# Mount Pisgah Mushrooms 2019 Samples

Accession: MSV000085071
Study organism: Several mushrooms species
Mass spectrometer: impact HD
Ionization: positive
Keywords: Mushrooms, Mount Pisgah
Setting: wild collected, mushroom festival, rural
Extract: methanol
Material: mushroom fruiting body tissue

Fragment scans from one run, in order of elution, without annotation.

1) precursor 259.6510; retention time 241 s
productMz <- c(184.0538, 104.0795, 124.9743, 86.0665, 174.0954, 81.0395, 202.1284, 258.0949, 185.0570, 159.0697)
i <- c(100, 41, 26, 16, 11, 10, 7, 7, 6, 6)

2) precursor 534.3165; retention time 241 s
productMz <- c(184.0535, 104.0794, 516.3054, 185.0570, 517.3082, 124.9747, 86.0664)
i <- c(100, 15, 13, 6, 4, 4, 4)

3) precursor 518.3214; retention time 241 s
productMz <- c(184.0535, 104.0792, 138.0309, 518.3232, 126.0296, 204.0673, 124.9746, 188.0507, 504.3057, 86.0662)
i <- c(100, 22, 13, 11, 8, 8, 6, 5, 5, 5)

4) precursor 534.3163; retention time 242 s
productMz <- c(184.0536, 104.0794, 516.3058, 517.3094, 185.0571, 124.9745, 86.0667, 518.3190, 498.2952, 258.0960)
i <- c(100, 22, 21, 7, 6, 5, 4, 4, 3, 2)

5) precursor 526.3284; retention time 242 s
productMz <- c(482.3373, 127.0072, 423.2616, 483.3405, 145.0196, 185.0781, 484.3384, 424.2646, 184.0541, 186.0840)
i <- c(100, 37, 32, 31, 25, 24, 9, 8, 8, 6)

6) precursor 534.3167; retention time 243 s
productMz <- c(184.0534, 104.0794, 516.3055, 185.0570, 517.3086, 124.9743, 86.0666, 498.2944, 518.3179, 258.0957)
i <- c(100, 25, 18, 6, 5, 5, 4, 3, 3, 3)

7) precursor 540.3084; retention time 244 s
productMz <- c(184.0537, 198.1050, 154.1113, 373.2774, 104.0792, 95.0313, 198.1664, 185.0565, 335.2479, 396.3030)
i <- c(100, 83, 54, 25, 23, 21, 20, 19, 19, 17)

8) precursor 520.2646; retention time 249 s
productMz <- c(184.0534, 335.2481, 261.2074, 173.0002, 336.2518, 243.1953, 88.0095, 98.9557, 518.3220, 348.2443)
i <- c(100, 97, 44, 30, 25, 19, 19, 18, 17, 16)

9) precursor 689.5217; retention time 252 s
productMz <- c(227.1474, 195.1189, 277.2027, 228.1507, 155.1205, 209.1357, 177.1067, 149.1093, 159.0948, 295.2144)
i <- c(100, 24, 16, 15, 11, 10, 10, 8, 8, 8)

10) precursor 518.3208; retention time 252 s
productMz <- c(184.0533, 455.2118, 335.2486, 104.0792, 518.3226, 261.2066, 456.2148, 434.3221, 185.0574, 173.0004)
i <- c(100, 30, 22, 22, 16, 8, 7, 7, 6, 6)

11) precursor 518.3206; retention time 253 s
productMz <- c(184.0535, 104.0793, 518.3215, 185.0567, 86.0662, 124.9745, 500.3103, 335.2464, 455.2123, 434.3223)
i <- c(100, 24, 15, 6, 5, 5, 5, 4, 3, 2)

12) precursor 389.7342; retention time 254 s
productMz <- c(319.2215, 355.2316, 319.7231, 215.1422, 191.0141, 387.2580, 269.1884, 259.1949, 340.2050, 291.1823)
i <- c(100, 50, 47, 34, 29, 22, 22, 20, 17, 14)

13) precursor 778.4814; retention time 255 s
productMz <- c(778.4810, 655.4706, 717.4278, 656.4730, 718.4293, 184.0539, 335.2480, 432.2894, 434.2465, 776.5084)
i <- c(100, 27, 23, 12, 10, 8, 6, 6, 5, 5)

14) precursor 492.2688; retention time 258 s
productMz <- c(277.2032, 351.2441, 184.0532, 151.0893, 130.0248, 232.1528, 283.1444, 161.1111, 335.2476, 490.3325)
i <- c(100, 86, 68, 46, 32, 32, 31, 26, 25, 25)

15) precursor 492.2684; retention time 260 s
productMz <- c(277.2027, 351.2433, 151.0889, 153.0684, 278.2066, 227.1110, 352.2476, 307.0817, 431.2130, 320.2473)
i <- c(100, 78, 36, 23, 19, 19, 18, 15, 14, 14)

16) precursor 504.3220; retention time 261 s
productMz <- c(460.3309, 401.2553, 127.0072, 461.3340, 185.0781, 402.2580, 462.3316, 186.0847, 367.2661, 243.1333)
i <- c(100, 33, 31, 31, 12, 9, 8, 4, 3, 3)

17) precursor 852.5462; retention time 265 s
productMz <- c(808.5550, 809.5582, 810.5604, 852.5441, 731.4700, 496.3170, 806.5400, 293.1992, 211.1156, 811.5610)
i <- c(100, 51, 18, 12, 9, 8, 6, 6, 5, 5)

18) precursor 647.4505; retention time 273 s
productMz <- c(335.2093, 337.2247, 336.2129, 333.1934, 331.1776, 338.2285, 334.1960, 295.2149, 332.1812, 279.2179)
i <- c(100, 32, 19, 16, 6, 5, 4, 3, 3, 2)

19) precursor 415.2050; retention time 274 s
productMz <- c(119.0595, 135.0561, 107.0581, 120.0630, 91.0248, 100.0477, 127.0071, 413.3093, 133.0404, 117.0433)
i <- c(100, 14, 12, 10, 4, 4, 4, 3, 3, 2)

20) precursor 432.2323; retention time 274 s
productMz <- c(119.0596, 135.0562, 107.0583, 430.3260, 120.0628, 193.1030, 136.0594, 129.0301, 91.0252, 293.1990)
i <- c(100, 60, 23, 18, 11, 8, 6, 6, 4, 4)

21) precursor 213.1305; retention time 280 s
productMz <- c(79.0236, 81.0398, 91.0252, 107.0579, 93.0403, 105.0427, 95.0578, 131.0621, 97.0353, 149.1079)
i <- c(100, 95, 90, 71, 69, 49, 36, 36, 33, 26)

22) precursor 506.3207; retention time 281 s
productMz <- c(184.0534, 104.0793, 506.3210, 124.9744, 185.0565, 86.0666, 488.3107, 323.2477, 258.0961)
i <- c(100, 25, 13, 6, 6, 5, 4, 3, 2)

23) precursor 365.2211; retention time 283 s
productMz <- c(365.2207, 363.2055, 275.1868, 331.1790, 149.0737, 147.0932, 195.0790, 107.0588, 333.1911, 313.1655)
i <- c(100, 53, 14, 10, 8, 6, 4, 4, 4, 4)

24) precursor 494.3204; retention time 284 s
productMz <- c(184.0535, 104.0793, 494.3199, 124.9745, 185.0566, 86.0667, 311.2464, 476.3098, 258.0959)
i <- c(100, 24, 13, 7, 6, 5, 4, 4, 2)

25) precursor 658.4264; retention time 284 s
productMz <- c(655.4690, 656.4725, 230.0792, 186.0859, 578.4126)
i <- c(100, 49, 6, 3, 2)

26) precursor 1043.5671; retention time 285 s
productMz <- c(337.2641, 522.2802, 504.2689, 338.2678, 263.2232, 523.2834, 417.2342, 106.0226, 154.9883, 350.2599)
i <- c(100, 61, 24, 22, 17, 17, 15, 12, 9, 9)

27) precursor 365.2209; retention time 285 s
productMz <- c(365.2206, 363.2065, 345.2473, 208.1520, 328.2513, 262.2057, 133.0769, 363.2563, 346.2593, 105.0417)
i <- c(100, 12, 11, 10, 10, 9, 9, 8, 7, 6)

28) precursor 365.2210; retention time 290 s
productMz <- c(365.2208, 151.0890, 179.1228, 163.0899, 277.2043, 161.1125, 107.0576, 135.0923, 105.0421, 303.2195)
i <- c(100, 14, 7, 7, 6, 5, 4, 4, 4, 4)

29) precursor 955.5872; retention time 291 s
productMz <- c(478.2886, 337.2641, 460.2779, 479.2923, 338.2677, 520.3375, 461.2815, 306.2675, 216.0461, 417.2339)
i <- c(100, 95, 27, 26, 21, 7, 7, 7, 5, 5)

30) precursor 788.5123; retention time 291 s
productMz <- c(337.2640, 478.2884, 338.2679, 184.0531, 460.2757, 479.2922, 520.3348, 306.2675, 263.2228, 104.0799)
i <- c(100, 33, 21, 14, 13, 11, 9, 6, 5, 5)

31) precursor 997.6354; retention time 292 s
productMz <- c(520.3376, 521.3412, 184.0535, 104.0793, 522.3434, 502.3281, 542.3196)
i <- c(100, 28, 18, 10, 5, 5, 4)

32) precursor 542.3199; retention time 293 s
productMz <- c(483.2451, 184.0536, 380.3087, 104.0793, 484.2477, 146.9586, 381.3117, 542.3204, 337.2648, 367.2507)
i <- c(100, 53, 52, 45, 28, 21, 16, 15, 14, 13)

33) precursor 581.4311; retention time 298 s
productMz <- c(581.4308, 303.1854, 579.3500, 315.1824, 579.4379, 184.0532, 301.2059, 291.1804, 263.1859, 304.1935)
i <- c(100, 18, 13, 7, 6, 4, 4, 3, 3, 3)

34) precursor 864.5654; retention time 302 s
productMz <- c(184.0534, 412.2029, 464.2364, 104.0793, 468.2312, 534.3162, 299.1011, 518.3207, 535.3224, 337.2634)
i <- c(100, 65, 60, 28, 22, 21, 19, 15, 14, 13)

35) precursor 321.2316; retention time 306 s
productMz <- c(179.1229, 123.0548, 321.2319, 265.1658, 180.1262, 109.0379, 135.0569, 95.0566, 137.0721, 124.0587)
i <- c(100, 42, 26, 25, 11, 9, 7, 4, 4, 4)

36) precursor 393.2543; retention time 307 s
productMz <- c(393.2535, 132.0771, 86.0668, 391.2907, 107.0575, 261.2066, 95.0572, 133.0785, 93.0413, 121.0742)
i <- c(100, 71, 58, 27, 18, 17, 15, 15, 14, 13)

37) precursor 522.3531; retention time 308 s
productMz <- c(184.0536, 104.0795, 522.3521, 185.0571, 124.9748, 86.0665, 520.3369, 504.3412, 339.2784, 258.0965)
i <- c(100, 24, 12, 7, 5, 5, 4, 4, 3, 2)

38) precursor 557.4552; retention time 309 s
productMz <- c(540.3311, 375.2972, 416.2017, 184.0538, 541.3335, 557.4608, 555.3350, 522.3207, 277.1999, 306.1239)
i <- c(100, 63, 45, 36, 36, 32, 31, 31, 29, 29)

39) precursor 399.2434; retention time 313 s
productMz <- c(199.0541, 98.9559, 142.9868, 101.0677, 124.9744, 299.1496, 83.0553, 200.0584, 243.0845, 107.0574)
i <- c(100, 65, 42, 38, 27, 20, 13, 7, 5, 4)

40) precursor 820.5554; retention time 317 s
productMz <- c(776.5648, 777.5681, 717.4908, 778.5682, 820.5541, 718.4936, 421.2471, 423.2622, 184.0535, 127.0073)
i <- c(100, 50, 26, 17, 13, 11, 7, 6, 5, 5)

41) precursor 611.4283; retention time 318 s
productMz <- c(317.1977, 319.2134, 318.2012, 279.2183, 277.2026, 320.2174, 295.2141, 297.2295, 278.2070)
i <- c(100, 44, 18, 9, 8, 6, 5, 5, 2)

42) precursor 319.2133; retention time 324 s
productMz <- c(319.2129, 179.1231, 123.0558, 265.1651, 317.1975, 121.0751, 95.0560, 131.0619, 149.0731, 135.0556)
i <- c(100, 45, 31, 23, 20, 15, 15, 14, 13, 13)

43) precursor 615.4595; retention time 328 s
productMz <- c(319.2135, 320.2173, 317.1982, 318.2016, 321.2202)
i <- c(100, 19, 12, 3, 3)

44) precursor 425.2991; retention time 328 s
productMz <- c(283.1566, 235.1317, 425.2974, 265.1450, 237.1481, 300.1593, 195.0979, 301.1682, 409.3029, 145.0790)
i <- c(100, 99, 92, 84, 81, 80, 73, 67, 67, 66)

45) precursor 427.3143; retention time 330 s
productMz <- c(427.3150, 145.0776, 409.3028, 239.1631, 147.0934, 391.2907, 185.1123, 173.0751, 381.3074, 133.0766)
i <- c(100, 79, 64, 60, 59, 55, 52, 49, 49, 49)

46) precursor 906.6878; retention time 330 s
productMz <- c(467.3087, 409.3031, 427.3135, 410.3070, 468.3116, 465.2936, 391.2919, 381.3075, 285.1721, 428.3186)
i <- c(100, 48, 18, 16, 16, 11, 11, 10, 5, 5)

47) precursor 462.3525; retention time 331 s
productMz <- c(409.3038, 145.0778, 381.3075, 159.0946, 197.1136, 133.0776, 317.1637, 173.0761, 209.1152, 237.1457)
i <- c(100, 80, 80, 58, 51, 50, 45, 44, 42, 41)

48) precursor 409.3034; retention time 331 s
productMz <- c(157.0787, 375.2823, 145.0776, 197.1137, 107.0582, 159.0947, 391.2914, 185.1121, 183.0968, 409.3018)
i <- c(100, 96, 84, 81, 64, 63, 62, 61, 61, 58)

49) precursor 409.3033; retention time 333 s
productMz <- c(195.0969, 131.0608, 145.0773, 391.2910, 157.0793, 197.1141, 407.2905, 159.0950, 237.1471, 363.2966)
i <- c(100, 99, 98, 96, 91, 86, 85, 84, 76, 75)

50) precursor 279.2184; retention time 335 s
productMz <- c(95.0567, 81.0395, 93.0414, 109.0736, 107.0580, 67.0214, 79.0236, 91.0252, 119.0594, 131.0609)
i <- c(100, 86, 30, 26, 26, 22, 22, 19, 18, 17)

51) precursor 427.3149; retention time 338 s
productMz <- c(145.0776, 173.0749, 427.3158, 133.0766, 425.2072, 159.0954, 157.0793, 243.1228, 109.0740, 132.0771)
i <- c(100, 89, 84, 68, 62, 57, 56, 56, 54, 52)

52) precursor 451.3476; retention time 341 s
productMz <- c(72.0489, 334.2997, 306.2679, 189.1037, 118.0598, 143.0942, 449.3042, 335.3034, 132.0776, 292.2497)
i <- c(100, 42, 14, 12, 12, 11, 11, 11, 9, 9)

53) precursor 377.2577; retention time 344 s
productMz <- c(377.2578, 375.2955, 250.1551, 249.1483, 235.1318, 251.1632, 157.0791, 209.1134, 195.0979, 223.1307)
i <- c(100, 94, 75, 75, 62, 47, 40, 31, 31, 30)

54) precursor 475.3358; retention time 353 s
productMz <- c(475.3347, 457.3227, 458.3266, 358.3015, 359.3043, 459.3288, 197.0955, 335.2072, 199.0882, 473.3304)
i <- c(100, 69, 21, 16, 4, 4, 4, 3, 2, 2)

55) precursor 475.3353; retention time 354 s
productMz <- c(475.3350, 457.3231, 472.3375, 473.3339, 335.2092, 458.3271, 195.0793, 375.2433, 358.2998, 372.3182)
i <- c(100, 45, 23, 16, 15, 14, 7, 7, 6, 4)

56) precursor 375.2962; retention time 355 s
productMz <- c(157.0784, 375.2953, 250.1554, 249.1483, 235.1332, 209.1138, 251.1636, 159.0941, 223.1316, 195.0970)
i <- c(100, 92, 83, 68, 43, 35, 34, 33, 30, 28)

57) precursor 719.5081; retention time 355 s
productMz <- c(719.5082, 442.2738, 367.2361, 717.4753, 423.2645, 321.1555, 256.1380, 424.2652, 184.0533, 619.3807)
i <- c(100, 5, 4, 4, 3, 2, 2, 2, 2, 1)

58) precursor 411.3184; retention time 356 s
productMz <- c(363.2955, 409.3013, 391.2927, 197.1132, 237.1481, 183.0972, 195.0971, 223.1296, 157.0785, 145.0772)
i <- c(100, 95, 86, 78, 70, 67, 65, 64, 63, 61)

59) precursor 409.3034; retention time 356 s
productMz <- c(363.2964, 409.3034, 195.0982, 197.1134, 157.0791, 391.2927, 237.1474, 183.0974, 223.1300, 381.3071)
i <- c(100, 94, 92, 89, 79, 77, 76, 75, 75, 64)

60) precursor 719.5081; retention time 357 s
productMz <- c(719.5090, 442.2743, 717.4899, 367.2359, 321.1562, 256.1397, 423.2644, 279.2190, 443.2798, 424.2650)
i <- c(100, 15, 8, 7, 6, 5, 5, 4, 3, 3)

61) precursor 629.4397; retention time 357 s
productMz <- c(335.2088, 629.4385, 353.2202, 317.1970, 627.4235, 279.2184, 613.4444, 333.1927, 336.2126, 354.2245)
i <- c(100, 96, 94, 68, 54, 44, 22, 19, 19, 18)

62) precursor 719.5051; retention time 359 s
productMz <- c(717.4913, 719.5065, 442.2739, 367.2362, 133.0615, 619.3835, 440.2598, 423.2660, 279.2194, 89.0299)
i <- c(100, 83, 14, 9, 8, 8, 8, 7, 6, 6)

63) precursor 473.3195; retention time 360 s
productMz <- c(473.3193, 195.0802, 120.0544, 471.3093, 141.1030, 301.2031, 319.2154, 166.0634, 317.1957, 108.0149)
i <- c(100, 4, 2, 2, 1, 1, 1, 1, 1, 1)

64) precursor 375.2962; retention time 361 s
productMz <- c(375.2961, 249.1489, 250.1561, 157.0788, 235.1330, 251.1616, 209.1142, 195.0960, 223.1328, 197.1142)
i <- c(100, 71, 58, 40, 28, 28, 21, 20, 19, 17)

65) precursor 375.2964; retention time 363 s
productMz <- c(375.2960, 249.1486, 250.1551, 235.1323, 265.2386, 121.0747, 157.0785, 209.1141, 251.1617, 223.1297)
i <- c(100, 58, 45, 24, 18, 18, 17, 15, 14, 13)

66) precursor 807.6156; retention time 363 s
productMz <- c(379.2729, 359.1373, 247.0794, 451.3128, 449.2963, 471.1946, 135.0173, 583.2513, 380.2767, 360.1413)
i <- c(100, 95, 85, 59, 51, 50, 27, 26, 22, 20)

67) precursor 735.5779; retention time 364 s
productMz <- c(379.2735, 184.0530, 599.5024, 733.4868, 380.2766, 456.2893, 277.2015, 321.1569, 732.4709, 337.2604)
i <- c(100, 51, 30, 26, 25, 8, 6, 6, 5, 5)

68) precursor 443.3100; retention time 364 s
productMz <- c(440.3091, 283.1563, 187.0559, 441.3132, 281.1410, 175.0551, 407.2868, 227.0896, 189.0721, 69.0375)
i <- c(100, 85, 83, 66, 47, 37, 33, 32, 32, 29)

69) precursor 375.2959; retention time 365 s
productMz <- c(375.2957, 249.1487, 250.1561, 235.1322, 157.0781, 209.1124, 251.1621, 223.1305, 195.0979, 211.1301)
i <- c(100, 52, 42, 27, 20, 17, 16, 14, 12, 11)

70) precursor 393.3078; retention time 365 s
productMz <- c(375.2963, 249.1486, 250.1554, 235.1318, 376.2996, 157.0789, 251.1630, 209.1148, 223.1305, 197.1128)
i <- c(100, 70, 53, 31, 29, 26, 25, 23, 16, 15)

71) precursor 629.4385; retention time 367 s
productMz <- c(629.4387, 627.4238, 335.2086, 317.1978, 333.1934, 336.2121, 349.1894, 351.2040, 315.1826, 353.2207)
i <- c(100, 63, 57, 46, 29, 15, 11, 10, 10, 10)

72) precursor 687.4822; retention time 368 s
productMz <- c(687.4818, 685.4662, 335.2083, 684.4562, 391.2392, 375.2436, 333.1935, 392.2398, 336.2133, 319.2136)
i <- c(100, 21, 9, 7, 4, 2, 2, 2, 1, 1)

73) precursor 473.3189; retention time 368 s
productMz <- c(195.0798, 473.3159, 333.1935, 471.3391, 196.0829, 471.3050, 95.0569, 301.2007, 93.0399, 141.1042)
i <- c(100, 68, 27, 19, 11, 10, 8, 8, 7, 6)

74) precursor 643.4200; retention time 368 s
productMz <- c(367.2365, 247.1146, 247.0782, 248.0856, 641.4371, 347.1729, 525.3138, 368.2417, 640.4891, 349.2263)
i <- c(100, 61, 58, 55, 54, 28, 26, 21, 20, 20)

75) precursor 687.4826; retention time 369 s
productMz <- c(687.4822, 685.4647, 335.2087, 391.2380, 684.4539, 333.1927, 336.2121, 392.2390, 375.2428, 547.3564)
i <- c(100, 13, 11, 7, 4, 3, 2, 2, 2, 1)

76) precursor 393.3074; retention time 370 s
productMz <- c(267.1598, 249.1486, 227.1261, 209.1144, 223.1309, 375.2961, 241.1425, 221.1154, 195.0973, 197.1140)
i <- c(100, 94, 93, 81, 80, 71, 70, 64, 45, 44)

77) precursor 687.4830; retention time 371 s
productMz <- c(687.4826, 335.2091, 685.4661, 391.2383, 336.2125, 684.4563, 375.2461, 392.2437, 547.3583, 573.3725)
i <- c(100, 7, 7, 5, 2, 2, 1, 1, 1, 1)

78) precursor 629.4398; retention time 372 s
productMz <- c(629.4384, 335.2091, 474.3699, 492.3791, 317.1983, 627.4241, 353.2205, 591.4146, 351.2046, 475.3711)
i <- c(100, 92, 51, 31, 30, 30, 29, 26, 21, 21)

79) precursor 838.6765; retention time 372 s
productMz <- c(184.0534, 433.3008, 393.3067, 653.4777, 777.4722, 836.5480, 525.2781, 654.4753, 835.5591, 836.5943)
i <- c(100, 88, 73, 41, 38, 33, 32, 22, 21, 21)

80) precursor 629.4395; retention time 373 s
productMz <- c(629.4382, 335.2089, 474.3688, 351.2052, 492.3787, 627.4215, 591.4152, 317.1982, 609.4261, 336.2125)
i <- c(100, 76, 36, 31, 20, 17, 16, 16, 14, 14)

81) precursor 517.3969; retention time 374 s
productMz <- c(372.3180, 184.0531, 358.3022, 517.3965, 373.3204, 241.1386, 258.2374, 515.3748, 359.3035, 257.2354)
i <- c(100, 51, 44, 40, 32, 13, 13, 12, 12, 11)

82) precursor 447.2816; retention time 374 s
productMz <- c(447.2808, 339.2185, 338.2114, 132.0297, 356.2224, 357.2296, 340.2225, 337.2031, 358.2334, 131.0220)
i <- c(100, 66, 60, 44, 27, 22, 13, 9, 5, 4)

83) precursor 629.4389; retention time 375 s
productMz <- c(629.4388, 335.2089, 351.2050, 627.4255, 336.2127, 317.1982, 333.1932, 611.4286, 468.3442, 352.2073)
i <- c(100, 66, 28, 18, 13, 12, 9, 8, 5, 4)

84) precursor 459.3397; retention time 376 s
productMz <- c(459.3392, 319.2135, 141.1037, 301.2017, 355.2149, 320.2167, 315.2198, 149.1090, 317.1965, 302.2068)
i <- c(100, 14, 4, 4, 3, 3, 2, 2, 1, 1)

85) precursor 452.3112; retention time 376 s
productMz <- c(141.1037, 452.3108, 406.3036, 407.3076, 142.1066, 99.0519, 304.2513, 388.2943, 389.2946, 337.2625)
i <- c(100, 59, 40, 12, 5, 4, 3, 3, 3, 3)

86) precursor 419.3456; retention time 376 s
productMz <- c(141.1037, 374.2986, 350.2237, 208.1145, 142.1062, 372.3172, 162.1050, 99.0530, 360.2809, 236.1494)
i <- c(100, 23, 18, 14, 12, 11, 11, 10, 8, 7)

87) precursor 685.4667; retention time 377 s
productMz <- c(685.4656, 335.2095, 683.4490, 391.2387, 373.2277, 317.1983, 333.1930, 337.2635, 341.1972, 319.2133)
i <- c(100, 7, 6, 4, 4, 4, 3, 3, 2, 2)

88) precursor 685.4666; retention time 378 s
productMz <- c(685.4666, 335.2099, 683.4516, 353.2200, 337.2642, 391.2408, 341.1993, 279.2177, 333.1936, 373.2271)
i <- c(100, 14, 10, 9, 8, 7, 5, 5, 5, 5)

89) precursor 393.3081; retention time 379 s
productMz <- c(209.1149, 157.0788, 227.1258, 195.0983, 251.1639, 249.1484, 223.1315, 375.2949, 250.1564, 155.0629)
i <- c(100, 74, 67, 48, 44, 43, 40, 36, 32, 31)

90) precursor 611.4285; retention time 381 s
productMz <- c(333.1932, 317.1974, 611.4280, 335.2092, 334.1964, 315.1819, 319.2143, 318.2008, 301.2010, 279.2173)
i <- c(100, 34, 22, 21, 18, 17, 13, 8, 4, 4)

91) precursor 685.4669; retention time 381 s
productMz <- c(685.4669, 335.2095, 337.2637, 341.1991, 373.2253, 683.4510, 491.3688, 531.4019, 229.1274, 277.2032)
i <- c(100, 32, 28, 15, 13, 11, 11, 9, 8, 7)

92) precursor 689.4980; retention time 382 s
productMz <- c(689.4976, 687.4801, 686.4685, 335.2092, 409.2500, 391.2384, 336.2123, 353.2216, 410.2535, 375.2436)
i <- c(100, 38, 19, 13, 6, 3, 3, 3, 2, 2)

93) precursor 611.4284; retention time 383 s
productMz <- c(335.2089, 317.1968, 611.4268, 333.1929, 315.1818, 336.2127, 319.2120, 593.4172, 318.2026, 609.4125)
i <- c(100, 68, 67, 31, 29, 20, 18, 13, 12, 11)

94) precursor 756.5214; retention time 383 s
productMz <- c(597.4868, 598.4905, 599.5002, 317.2354, 600.5037, 337.2641, 261.2081, 263.2228, 135.0932, 306.2680)
i <- c(100, 47, 21, 9, 8, 6, 6, 5, 3, 3)

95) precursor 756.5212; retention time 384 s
productMz <- c(597.4867, 598.4902, 599.4990, 600.5052, 317.2363, 337.2628, 263.2233, 261.2070, 135.0922, 149.1100)
i <- c(100, 42, 39, 14, 10, 7, 7, 5, 5, 4)

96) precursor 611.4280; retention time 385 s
productMz <- c(611.4284, 315.1818, 335.2091, 319.2137, 333.1935, 317.1970, 593.4173, 316.1863, 301.2018, 336.2121)
i <- c(100, 71, 62, 42, 32, 31, 18, 15, 14, 10)

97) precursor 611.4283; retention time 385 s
productMz <- c(611.4274, 315.1819, 319.2133, 335.2095, 333.1933, 317.1980, 593.4168, 316.1855, 301.2025, 334.1973)
i <- c(100, 85, 56, 47, 45, 32, 25, 18, 18, 11)

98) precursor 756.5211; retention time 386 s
productMz <- c(597.4872, 599.5024, 598.4907, 600.5058, 337.2638, 263.2234, 317.2361, 613.4827, 261.2063, 135.0919)
i <- c(100, 49, 44, 16, 9, 9, 7, 6, 5, 5)

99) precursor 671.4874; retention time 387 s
productMz <- c(671.4867, 375.2432, 319.2133, 669.4685, 668.4598, 376.2447, 301.2015, 320.2177, 335.2470, 653.4771)
i <- c(100, 7, 6, 4, 3, 2, 1, 1, 1, 1)

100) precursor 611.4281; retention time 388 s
productMz <- c(333.1932, 317.1971, 335.2090, 319.2140, 611.4283, 315.1823, 334.1973, 595.4677, 521.4312, 318.2006)
i <- c(100, 55, 51, 31, 26, 19, 17, 16, 15, 13)

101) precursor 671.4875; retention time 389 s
productMz <- c(671.4872, 375.2424, 669.4720, 319.2129, 474.3703, 668.4596, 492.3806, 633.4659, 376.2477, 475.3725)
i <- c(100, 4, 4, 3, 3, 3, 2, 1, 1, 1)

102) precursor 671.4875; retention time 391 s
productMz <- c(669.4712, 671.4860, 474.3707, 492.3797, 633.4626, 317.1973, 373.2277, 475.3731, 476.3837, 651.4735)
i <- c(100, 87, 30, 18, 13, 11, 11, 11, 11, 9)

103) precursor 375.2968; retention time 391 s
productMz <- c(375.2964, 157.0794, 249.1484, 250.1560, 159.0943, 235.1329, 251.1618, 225.1471, 197.1142, 209.1140)
i <- c(100, 63, 45, 37, 35, 18, 13, 11, 10, 9)

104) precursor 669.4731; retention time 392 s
productMz <- c(669.4713, 317.1978, 373.2272, 474.3684, 667.4556, 492.3799, 475.3717, 375.2432, 651.4702, 633.4635)
i <- c(100, 9, 7, 7, 7, 5, 3, 3, 3, 3)

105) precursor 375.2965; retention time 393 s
productMz <- c(375.2964, 249.1485, 250.1554, 157.0794, 235.1322, 251.1601, 225.1468, 195.0993, 197.1130, 223.1315)
i <- c(100, 44, 38, 20, 15, 11, 8, 8, 7, 7)

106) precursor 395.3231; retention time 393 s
productMz <- c(375.2960, 249.1490, 250.1556, 376.2992, 235.1309, 157.0789, 225.1468, 211.1297, 251.1643, 223.1316)
i <- c(100, 48, 40, 27, 15, 11, 10, 10, 10, 9)

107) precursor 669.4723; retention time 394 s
productMz <- c(669.4711, 667.4535, 317.1972, 373.2267, 341.2002, 319.2134, 391.2391, 351.2437, 374.2307, 375.2413)
i <- c(100, 13, 11, 10, 8, 6, 4, 3, 3, 3)

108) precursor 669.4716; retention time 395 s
productMz <- c(669.4709, 373.2269, 341.1989, 317.1974, 667.4564, 319.2142, 374.2294, 318.2013, 342.2008, 351.2436)
i <- c(100, 12, 11, 10, 8, 5, 3, 3, 2, 2)

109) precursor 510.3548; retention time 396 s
productMz <- c(492.3426, 368.2125, 493.3463, 507.3615, 367.2059, 508.3655, 256.2466, 510.3520, 366.1996, 350.2005)
i <- c(100, 44, 40, 26, 18, 15, 14, 11, 10, 8)

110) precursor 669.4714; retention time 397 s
productMz <- c(669.4709, 341.1988, 373.2264, 667.4545, 317.1980, 319.2137, 342.2023, 374.2296, 351.2449, 320.2186)
i <- c(100, 43, 35, 25, 16, 14, 11, 10, 6, 4)

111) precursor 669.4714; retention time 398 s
productMz <- c(341.1986, 669.4716, 373.2260, 667.4535, 319.2139, 342.2024, 374.2305, 317.1976, 375.2424, 351.2428)
i <- c(100, 89, 80, 50, 45, 26, 19, 17, 15, 11)

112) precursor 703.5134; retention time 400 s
productMz <- c(703.5129, 367.2370, 423.2641, 701.4955, 561.4865, 262.2374, 368.2409, 276.2550, 337.2624, 502.4567)
i <- c(100, 13, 6, 5, 4, 4, 3, 3, 2, 2)

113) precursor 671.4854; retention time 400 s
productMz <- c(671.4861, 669.4693, 375.2413, 319.2128, 668.4587, 341.1992, 373.2277, 376.2451, 320.2177, 301.2008)
i <- c(100, 83, 63, 60, 54, 23, 20, 16, 14, 10)

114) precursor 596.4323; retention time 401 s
productMz <- c(319.2134, 317.1969, 301.2011, 320.2156, 299.1853, 406.3038, 318.2001, 302.2048, 300.1891, 321.2178)
i <- c(100, 55, 29, 21, 16, 11, 10, 5, 4, 3)

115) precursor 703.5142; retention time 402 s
productMz <- c(703.5137, 262.2390, 276.2556, 502.4590, 520.4697, 277.2583, 367.2385, 503.4615, 263.2420, 423.2644)
i <- c(100, 27, 25, 12, 8, 7, 6, 6, 6, 5)

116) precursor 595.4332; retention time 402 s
productMz <- c(317.1972, 319.2125, 318.2010, 299.1856, 301.2006, 320.2154, 300.1890, 302.2049, 595.4307)
i <- c(100, 30, 19, 13, 11, 6, 4, 2, 2)

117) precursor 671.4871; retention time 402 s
productMz <- c(671.4860, 669.4698, 375.2413, 319.2138, 668.4584, 373.2247, 341.1989, 376.2454, 317.1968, 512.3708)
i <- c(100, 75, 29, 26, 11, 8, 8, 8, 7, 6)

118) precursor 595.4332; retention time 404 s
productMz <- c(317.1970, 319.2141, 318.2020, 301.2040, 299.1854, 320.2171, 595.4304, 310.3007, 592.4601, 300.1920)
i <- c(100, 25, 22, 12, 9, 7, 5, 4, 4, 3)
